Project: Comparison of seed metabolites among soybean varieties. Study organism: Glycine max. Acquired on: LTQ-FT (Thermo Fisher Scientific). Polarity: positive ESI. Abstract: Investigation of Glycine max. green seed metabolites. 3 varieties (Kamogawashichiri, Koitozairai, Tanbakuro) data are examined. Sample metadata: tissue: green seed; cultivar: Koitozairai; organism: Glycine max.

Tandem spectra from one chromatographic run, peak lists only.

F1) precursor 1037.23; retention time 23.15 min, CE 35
(518.60;71)
(519.21;999)
(638.74;12)
(810.59;60)
(820.44;13)
(931.37;14)
(946.18;24)
(953.44;17)
(966.53;18)
(1006.30;19)
(1009.88;10)

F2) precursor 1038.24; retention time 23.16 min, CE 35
(432.92;28)
(519.09;999)
(519.93;29)
(967.13;15)

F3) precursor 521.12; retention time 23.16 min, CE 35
(271.11;999)
(272.16;177)
(273.27;22)
(433.08;59)
(434.12;12)

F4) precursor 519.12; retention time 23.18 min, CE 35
(271.15;999)
(272.15;130)
(433.00;43)

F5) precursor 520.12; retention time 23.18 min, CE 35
(271.10;999)
(272.12;150)
(273.23;19)
(433.10;48)

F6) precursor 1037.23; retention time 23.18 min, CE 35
(421.59;11)
(519.12;999)
(530.35;17)
(716.96;15)
(810.59;38)
(888.97;12)
(933.62;12)
(976.19;55)
(980.48;23)
(1017.78;20)

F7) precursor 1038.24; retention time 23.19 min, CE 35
(519.09;999)
(520.10;43)
(543.37;10)
(810.81;30)
(811.42;13)
(966.14;21)
(967.06;13)

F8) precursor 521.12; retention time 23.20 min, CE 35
(271.13;999)
(272.13;159)
(273.10;24)
(433.06;45)
(434.09;12)

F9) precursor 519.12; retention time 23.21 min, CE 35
(271.11;999)
(272.14;117)
(433.03;36)

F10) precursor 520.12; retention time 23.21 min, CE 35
(271.12;999)
(272.16;138)
(273.25;17)
(433.08;45)

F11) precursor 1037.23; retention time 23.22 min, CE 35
(519.11;999)
(591.35;21)
(592.55;29)
(609.49;16)
(729.39;21)
(923.72;32)
(933.94;19)
(934.71;27)
(940.96;10)
(948.94;38)
(966.28;72)
(993.41;16)
(1003.35;15)
(1019.33;14)

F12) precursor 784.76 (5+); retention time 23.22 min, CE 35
(759.43;38)
(764.96;91)
(905.31;46)
(919.40;86)
(931.25;55)
(938.20;97)
(941.22;34)
(944.01;372)
(945.03;67)
(948.78;67)
(951.55;84)
(952.52;132)
(955.79;999)
(956.50;838)

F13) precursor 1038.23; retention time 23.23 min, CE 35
(401.34;13)
(519.05;999)
(520.16;100)
(633.10;15)
(639.56;15)
(811.39;26)
(949.87;15)
(984.34;24)
(999.57;52)
(1018.32;16)
(1020.60;36)

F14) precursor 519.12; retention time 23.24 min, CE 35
(271.14;999)
(272.18;135)
(433.06;41)

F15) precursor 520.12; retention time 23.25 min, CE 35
(271.12;999)
(272.12;132)
(273.13;30)
(433.11;45)
(434.13;10)

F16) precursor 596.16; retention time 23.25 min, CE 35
(177.18;251)
(194.96;10)
(367.07;140)
(385.01;281)
(393.04;24)
(402.95;11)
(411.02;129)
(519.20;20)
(560.91;999)
(577.90;39)
(578.58;130)

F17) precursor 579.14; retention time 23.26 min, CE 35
(177.20;677)
(273.28;477)
(307.18;137)
(367.25;999)
(385.07;157)
(457.59;188)
(489.12;114)
(546.67;147)
(549.19;506)
(550.20;114)
(559.41;157)
(561.03;847)
(569.40;161)
(570.21;118)

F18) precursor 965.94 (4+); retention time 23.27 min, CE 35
(919.55;331)
(920.29;349)
(934.49;258)
(941.13;334)
(941.92;763)
(950.86;428)
(1183.12;335)
(1206.41;232)
(1215.97;999)
(1216.70;660)
(1217.60;242)
(1234.86;246)
(1245.92;236)
(1255.04;798)

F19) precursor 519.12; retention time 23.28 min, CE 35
(271.14;999)
(272.21;125)
(433.02;38)

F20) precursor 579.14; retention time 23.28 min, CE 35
(177.11;857)
(273.29;95)
(315.15;83)
(339.16;141)
(367.35;713)
(368.44;249)
(370.74;94)
(384.99;295)
(393.09;136)
(410.93;463)
(549.49;80)
(550.16;81)
(561.08;999)
(569.33;278)

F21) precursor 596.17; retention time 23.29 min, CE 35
(177.12;349)
(195.20;14)
(367.18;162)
(384.44;35)
(385.13;283)
(393.23;12)
(402.80;20)
(411.00;154)
(519.21;25)
(560.38;260)
(561.13;999)
(577.47;17)
(578.49;150)

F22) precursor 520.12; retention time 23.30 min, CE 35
(271.11;999)
(272.14;141)
(273.14;69)
(433.10;53)

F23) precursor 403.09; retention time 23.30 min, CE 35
(151.12;36)
(169.22;40)
(177.14;43)
(217.19;36)
(222.81;52)
(235.11;38)
(240.15;42)
(281.19;51)
(299.36;22)
(308.30;66)
(313.03;55)
(367.20;258)
(385.05;999)
(393.03;52)

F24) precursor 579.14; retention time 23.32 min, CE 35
(177.18;999)
(273.26;187)
(367.22;691)
(384.87;293)
(393.16;165)
(411.04;213)
(521.09;183)
(543.33;143)
(547.26;122)
(549.37;265)
(550.17;207)
(560.70;634)
(561.40;293)
(569.49;190)

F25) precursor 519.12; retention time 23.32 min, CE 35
(271.13;999)
(272.18;112)
(433.02;43)

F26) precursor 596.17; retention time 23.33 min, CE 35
(177.08;319)
(367.14;198)
(382.97;19)
(385.02;297)
(393.21;14)
(402.68;26)
(411.03;163)
(519.14;34)
(560.35;224)
(560.99;999)
(577.43;11)
(578.56;165)

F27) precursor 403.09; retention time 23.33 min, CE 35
(151.06;37)
(195.21;37)
(235.24;23)
(240.31;30)
(280.11;52)
(281.14;44)
(304.92;27)
(313.17;83)
(342.94;37)
(367.18;216)
(380.05;37)
(383.39;55)
(384.51;100)
(385.13;999)

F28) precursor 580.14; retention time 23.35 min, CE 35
(177.08;892)
(178.05;55)
(195.25;64)
(367.22;521)
(368.29;66)
(385.00;465)
(393.18;84)
(410.94;205)
(519.16;49)
(549.75;136)
(551.15;60)
(560.91;999)
(561.93;158)
(570.19;58)

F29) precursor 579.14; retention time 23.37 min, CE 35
(177.10;999)
(307.42;139)
(367.28;971)
(368.34;148)
(385.10;310)
(411.14;155)
(469.35;213)
(547.63;141)
(549.41;487)
(550.35;184)
(551.06;184)
(560.28;266)
(561.10;801)
(569.51;409)

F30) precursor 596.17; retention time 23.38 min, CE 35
(177.06;311)
(367.07;162)
(383.23;11)
(385.06;315)
(393.17;14)
(402.79;31)
(410.46;37)
(411.18;120)
(519.01;35)
(559.44;35)
(560.32;163)
(560.94;999)
(578.04;36)
(578.67;123)

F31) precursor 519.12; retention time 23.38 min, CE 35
(271.16;999)
(272.21;135)
(433.05;35)

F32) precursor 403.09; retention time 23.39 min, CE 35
(134.91;37)
(151.12;55)
(181.05;34)
(273.18;27)
(281.37;40)
(313.23;82)
(356.47;61)
(357.13;84)
(360.96;39)
(366.59;85)
(367.25;269)
(376.18;37)
(383.14;41)
(385.14;999)

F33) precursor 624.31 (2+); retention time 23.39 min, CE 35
(373.35;102)
(379.98;228)
(395.34;162)
(413.30;321)
(461.00;268)
(470.13;999)
(542.90;424)
(551.11;407)
(601.03;176)
(607.34;858)
(763.18;231)
(813.17;209)
(939.09;274)
(959.09;180)

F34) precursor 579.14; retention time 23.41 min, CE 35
(177.06;919)
(367.32;729)
(384.98;243)
(410.88;129)
(484.48;125)
(506.01;130)
(518.92;140)
(534.15;199)
(547.46;234)
(549.23;673)
(549.95;381)
(560.47;390)
(561.12;999)
(568.95;170)

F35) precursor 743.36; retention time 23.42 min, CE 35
(275.27;194)
(285.15;85)
(303.20;389)
(321.07;518)
(339.08;532)
(356.62;395)
(357.32;533)
(386.94;275)
(501.36;92)
(518.72;195)
(545.05;278)
(563.29;183)
(707.24;373)
(725.16;999)

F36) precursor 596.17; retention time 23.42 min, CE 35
(177.08;307)
(367.14;145)
(384.46;49)
(385.16;219)
(393.17;17)
(402.64;15)
(411.09;134)
(519.24;17)
(560.03;140)
(560.99;999)
(577.59;40)
(578.61;173)

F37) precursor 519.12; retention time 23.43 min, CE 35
(271.12;999)
(272.14;120)
(433.08;38)

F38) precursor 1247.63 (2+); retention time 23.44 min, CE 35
(403.44;268)
(421.38;311)
(439.34;545)
(457.10;339)
(597.29;529)
(601.18;577)
(615.18;287)
(758.94;332)
(777.02;431)
(939.06;999)
(966.47;655)
(981.50;384)
(1101.17;605)
(1307.97;339)

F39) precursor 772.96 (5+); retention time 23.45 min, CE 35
(753.71;91)
(904.83;38)
(905.79;33)
(917.21;18)
(924.33;37)
(929.66;185)
(930.52;74)
(933.90;18)
(935.11;51)
(937.39;46)
(938.03;49)
(938.89;37)
(941.28;157)
(942.02;999)

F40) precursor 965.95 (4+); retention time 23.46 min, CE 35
(895.11;270)
(920.13;999)
(941.22;355)
(941.92;517)
(950.90;492)
(1153.90;353)
(1183.20;406)
(1206.16;275)
(1207.00;534)
(1207.79;243)
(1215.97;882)
(1216.87;825)
(1254.89;577)
(1255.70;248)

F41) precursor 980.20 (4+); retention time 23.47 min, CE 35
(927.33;320)
(934.24;999)
(956.29;365)
(962.27;264)
(1153.60;330)
(1154.44;275)
(1182.83;256)
(1201.87;433)
(1207.09;419)
(1215.72;605)
(1216.33;670)
(1216.98;703)
(1268.28;382)
(1274.19;970)

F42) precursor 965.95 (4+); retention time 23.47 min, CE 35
(915.66;294)
(919.90;802)
(941.03;321)
(941.67;999)
(950.96;280)
(1193.62;395)
(1201.96;295)
(1205.86;321)
(1207.63;367)
(1215.45;524)
(1216.32;770)
(1249.31;320)
(1254.94;785)
(1255.71;364)

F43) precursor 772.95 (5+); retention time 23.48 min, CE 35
(753.76;70)
(904.48;21)
(905.49;32)
(923.96;47)
(925.01;19)
(927.08;23)
(929.66;192)
(930.54;53)
(934.33;37)
(935.09;32)
(937.25;28)
(938.20;41)
(941.14;94)
(941.95;999)

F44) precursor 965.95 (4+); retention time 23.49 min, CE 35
(905.04;310)
(919.90;677)
(929.93;323)
(941.37;496)
(942.02;374)
(950.87;596)
(1154.26;474)
(1170.51;315)
(1193.01;340)
(1206.32;439)
(1207.07;466)
(1215.93;999)
(1216.90;932)
(1255.22;966)

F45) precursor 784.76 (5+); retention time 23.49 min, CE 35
(765.15;155)
(905.43;35)
(909.05;29)
(919.43;59)
(931.50;35)
(943.83;227)
(944.43;149)
(945.17;28)
(949.46;37)
(951.38;37)
(952.38;116)
(955.75;999)
(956.40;643)
(957.23;101)

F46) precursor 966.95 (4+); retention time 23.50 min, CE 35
(915.39;179)
(919.53;368)
(920.26;899)
(934.37;191)
(941.12;202)
(941.96;316)
(950.85;390)
(1154.52;229)
(1183.17;213)
(1206.95;203)
(1216.14;999)
(1217.17;319)
(1254.96;642)
(1255.74;401)

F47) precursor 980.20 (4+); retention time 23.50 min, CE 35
(929.80;280)
(934.22;708)
(951.38;377)
(954.88;213)
(956.30;689)
(1153.84;268)
(1206.59;338)
(1207.58;206)
(1216.05;999)
(1216.75;471)
(1258.40;216)
(1259.55;227)
(1273.91;361)
(1274.64;534)

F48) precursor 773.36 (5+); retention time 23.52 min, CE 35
(753.67;80)
(904.57;15)
(905.33;55)
(916.94;22)
(923.94;34)
(925.88;15)
(929.60;143)
(930.38;97)
(934.46;23)
(935.38;25)
(937.32;25)
(938.40;49)
(941.25;78)
(941.92;999)

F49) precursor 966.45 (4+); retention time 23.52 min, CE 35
(904.69;234)
(912.43;250)
(919.61;402)
(920.29;999)
(941.65;795)
(950.72;545)
(1153.81;275)
(1183.19;233)
(1206.23;582)
(1207.11;229)
(1215.68;613)
(1216.44;741)
(1217.06;563)
(1255.38;941)

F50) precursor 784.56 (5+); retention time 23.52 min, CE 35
(764.92;152)
(918.79;36)
(919.63;100)
(931.26;36)
(938.34;42)
(941.53;42)
(943.48;61)
(944.13;347)
(944.99;59)
(948.74;42)
(949.69;37)
(952.10;148)
(955.81;999)
(956.57;859)

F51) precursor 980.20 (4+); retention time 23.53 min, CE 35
(929.77;350)
(934.07;493)
(956.07;335)
(957.68;235)
(1206.45;487)
(1207.28;293)
(1210.24;341)
(1215.95;999)
(1216.87;700)
(1224.92;274)
(1264.73;204)
(1268.22;270)
(1274.21;579)
(1275.16;251)

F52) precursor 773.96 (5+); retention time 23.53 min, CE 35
(753.84;120)
(904.58;26)
(905.20;48)
(917.31;24)
(923.60;29)
(924.43;36)
(929.52;186)
(930.24;184)
(934.73;71)
(937.06;46)
(938.06;68)
(938.93;27)
(941.50;897)
(942.20;999)

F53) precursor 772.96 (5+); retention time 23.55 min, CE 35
(753.78;75)
(904.74;24)
(905.44;31)
(912.46;24)
(916.81;18)
(923.67;31)
(924.51;20)
(929.77;168)
(930.61;56)
(934.79;50)
(937.19;42)
(938.19;75)
(941.82;999)
(943.41;21)

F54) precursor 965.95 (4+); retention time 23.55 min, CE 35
(919.89;999)
(937.30;215)
(941.19;275)
(941.99;516)
(950.79;300)
(1193.85;219)
(1201.82;255)
(1206.00;290)
(1206.94;420)
(1216.02;936)
(1216.83;418)
(1217.68;300)
(1255.01;796)
(1255.92;232)

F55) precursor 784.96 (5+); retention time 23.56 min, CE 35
(759.53;26)
(765.10;158)
(766.01;26)
(919.11;89)
(937.61;39)
(941.51;32)
(943.80;99)
(944.44;220)
(948.93;67)
(951.62;68)
(952.35;54)
(955.82;999)
(956.57;614)
(957.62;26)

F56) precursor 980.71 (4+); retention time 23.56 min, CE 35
(934.27;494)
(952.15;180)
(955.58;277)
(956.28;347)
(957.24;207)
(1201.20;242)
(1207.13;235)
(1215.93;999)
(1216.77;448)
(1258.52;194)
(1269.42;180)
(1273.80;243)
(1274.46;500)
(1275.37;190)

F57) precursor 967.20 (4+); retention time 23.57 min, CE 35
(919.80;959)
(920.77;444)
(941.46;725)
(942.42;300)
(951.04;381)
(1153.84;256)
(1182.93;215)
(1206.49;455)
(1207.60;207)
(1215.92;999)
(1216.79;738)
(1238.95;244)
(1249.44;266)
(1255.00;670)

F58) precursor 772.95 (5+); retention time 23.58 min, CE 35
(748.32;20)
(753.54;104)
(904.88;40)
(905.88;21)
(923.62;39)
(924.92;27)
(929.63;172)
(930.40;90)
(934.67;34)
(937.88;67)
(938.75;26)
(941.19;71)
(941.88;999)
(943.06;27)

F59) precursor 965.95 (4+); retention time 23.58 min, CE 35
(904.55;234)
(908.25;216)
(920.14;475)
(934.12;198)
(941.68;670)
(951.44;513)
(1201.00;270)
(1205.72;195)
(1207.42;366)
(1216.04;999)
(1216.97;862)
(1221.60;194)
(1254.93;299)
(1255.74;225)

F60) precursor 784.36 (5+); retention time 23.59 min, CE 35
(764.98;75)
(765.77;27)
(919.08;53)
(920.12;27)
(938.22;31)
(943.97;145)
(944.60;69)
(948.48;34)
(949.31;33)
(951.76;62)
(952.72;55)
(955.37;91)
(956.14;999)
(957.31;37)
